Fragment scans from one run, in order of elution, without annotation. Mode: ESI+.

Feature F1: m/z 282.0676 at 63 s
238.0864: 100; 182.0592: 44; 210.0537: 36; 211.0925: 11; 194.0591: 10; 239.0919: 10; 210.0897: 9; 246.9225: 8; 193.9374: 6; 252.9328: 6; 126.0435: 6; 191.1833: 5; 180.0788: 5; 154.0589: 5; 168.0810: 5; 200.1639: 4; 221.7469: 4; 232.9341: 4.

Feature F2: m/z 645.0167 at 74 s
645.0085: 100; 513.7426: 89; 315.9189: 80; 540.9919: 76; 189.8561: 62; 518.8649: 51; 389.7949: 49; 543.1431: 49; 508.4434: 47; 599.7128: 47; 205.0013: 44; 474.8222: 40; 572.8560: 38.

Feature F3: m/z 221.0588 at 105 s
221.0562: 100; 186.0880: 22; 163.0390: 13; 187.0919: 11; 185.0792: 8; 152.9511: 6; 107.0527: 5; 169.0639: 5; 90.9717: 4.

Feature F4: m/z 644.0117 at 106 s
644.0073: 100; 318.9481: 13; 641.0029: 13; 555.8094: 9; 204.9710: 9; 385.8230: 9; 411.3225: 8; 509.7915: 7; 514.7209: 7; 518.0085: 7; 164.0642: 7; 454.7274: 6; 399.1317: 6; 416.7865: 6; 171.0280: 5; 476.7966: 5; 431.1485: 5; 485.0882: 5.

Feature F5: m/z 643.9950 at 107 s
640.9952: 100; 466.9005: 87; 536.3737: 79; 465.3238: 74; 489.0842: 74; 282.0954: 71; 357.9957: 71; 538.0058: 68; 579.9727: 68; 502.9835: 66; 597.9291: 66; 583.1111: 63; 628.9886: 61; 415.9163: 58; 589.8750: 58; 525.3367: 55; 314.9206: 53; 480.9961: 53.

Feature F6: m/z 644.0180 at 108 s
644.0153: 100; 269.9462: 14; 641.5074: 14; 539.9910: 14; 577.4502: 12; 123.0821: 12; 270.0032: 8; 285.9491: 8; 289.9573: 8; 538.8241: 8; 622.8272: 8; 292.9355: 8; 321.2142: 8; 483.7678: 8; 290.2290: 7; 416.8937: 7; 454.4910: 7; 202.8807: 6.

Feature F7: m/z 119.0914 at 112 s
91.0576: 100; 77.0031: 80.

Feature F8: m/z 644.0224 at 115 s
602.0178: 100; 641.0026: 70; 340.3015: 64; 290.3137: 57; 536.6912: 57; 526.1716: 55; 327.9666: 54; 371.9658: 46; 635.4896: 46; 547.2654: 43; 641.5212: 41; 558.0159: 39; 465.9217: 37; 479.1417: 36; 543.1481: 36; 610.8578: 32; 640.3673: 29.

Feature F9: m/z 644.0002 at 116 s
531.0337: 100; 541.9059: 91; 384.9806: 84; 540.0123: 75; 466.8132: 73; 543.1568: 73; 433.9113: 68; 200.9988: 61; 192.0112: 59; 567.4630: 59; 582.0267: 57; 251.9647: 55; 515.7316: 55; 339.1277: 50; 374.8211: 50; 387.7627: 48; 534.9057: 48; 248.9084: 43.

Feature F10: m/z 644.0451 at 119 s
641.5063: 100; 590.8794: 90; 564.3976: 76; 513.2381: 64; 529.4813: 59; 622.9052: 59; 288.9275: 57; 414.9636: 55; 457.8425: 55; 399.7954: 50; 291.8766: 45; 374.9713: 43; 492.2553: 43.

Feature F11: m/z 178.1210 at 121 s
178.1226: 100; 119.0488: 26; 91.0551: 13; 143.9562: 7; 151.0119: 7; 125.9498: 6; 149.0082: 6; 153.9831: 5; 154.9286: 5; 132.0010: 3; 172.9484: 3.

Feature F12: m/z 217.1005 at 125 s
207.0230: 100; 131.9204: 65; 150.0612: 65; 205.0352: 65; 193.9771: 47; 130.0176: 40.

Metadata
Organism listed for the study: Homo sapiens
Instrument: maXis
Study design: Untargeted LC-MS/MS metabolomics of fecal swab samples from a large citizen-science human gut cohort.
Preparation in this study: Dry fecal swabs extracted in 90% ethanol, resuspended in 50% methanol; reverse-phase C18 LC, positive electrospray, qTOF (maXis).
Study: AmericanGut3K dataset
Accession: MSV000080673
